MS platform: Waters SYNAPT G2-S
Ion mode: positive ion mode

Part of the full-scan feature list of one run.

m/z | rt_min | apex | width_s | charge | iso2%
328.875 | 22.25 | 8.4e2 | 68 | - | -
323.829 | 22.25 | 4.1e2 | 81 | - | -
389.784 | 22.25 | 3.7e2 | 45 | - | -
297.873 | 22.25 | 3.5e2 | 20 | - | -
434.746 | 22.25 | 2.9e2 | 15 | - | -
356.806 | 22.25 | 2.8e2 | 85 | - | -
475.804 | 22.25 | 2.5e2 | 52 | - | -
398.796 | 22.25 | 2.5e2 | 28 | - | -
242.924 | 22.25 | 2.4e2 | 53 | - | -
282.871 | 22.25 | 1.8e2 | 32 | - | -
464.076 | 22.25 | 1.8e2 | 52 | - | -
399.796 | 22.31 | 7.9e2 | 85 | - | -
385.848 | 22.31 | 7.5e2 | 45 | - | -
217.858 | 22.31 | 6.5e2 | 20 | - | -
339.838 | 22.31 | 5.2e2 | 41 | - | -
263.872 | 22.31 | 3.9e2 | 96 | - | -
418.774 | 22.31 | 3.9e2 | 173 | - | -
303.843 | 22.31 | 3.5e2 | 36 | - | -
370.839 | 22.31 | 3.4e2 | 56 | - | -
173.079 | 22.31 | 3.2e2 | 40 | - | -
194.909 | 22.31 | 2.9e2 | 53 | - | -
375.856 | 22.31 | 2.8e2 | 28 | - | -
425.801 | 22.31 | 2.8e2 | 48 | - | -
439.786 | 22.31 | 2.7e2 | 32 | - | -
302.855 | 22.31 | 2.6e2 | 52 | - | -
372.835 | 22.31 | 2.5e2 | 69 | - | -
302.888 | 22.31 | 2.4e2 | 36 | - | -
475.810 | 22.31 | 2.4e2 | 60 | - | -
304.888 | 22.31 | 2.3e2 | 36 | - | -
428.799 | 22.31 | 1.4e2 | 28 | - | -
308.868 | 22.39 | 6.8e2 | 68 | - | -
412.766 | 22.39 | 3.7e2 | 156 | - | -
347.815 | 22.39 | 3.7e2 | 60 | - | -
424.794 | 22.39 | 3.5e2 | 36 | - | -
453.782 | 22.39 | 3.4e2 | 85 | - | -
469.786 | 22.39 | 3.3e2 | 23 | - | -
280.863 | 22.39 | 3.1e2 | 48 | - | -
492.769 | 22.39 | 2.8e2 | 65 | - | -
237.869 | 22.39 | 2.7e2 | 32 | - | -
365.810 | 22.39 | 2.6e2 | 40 | - | -
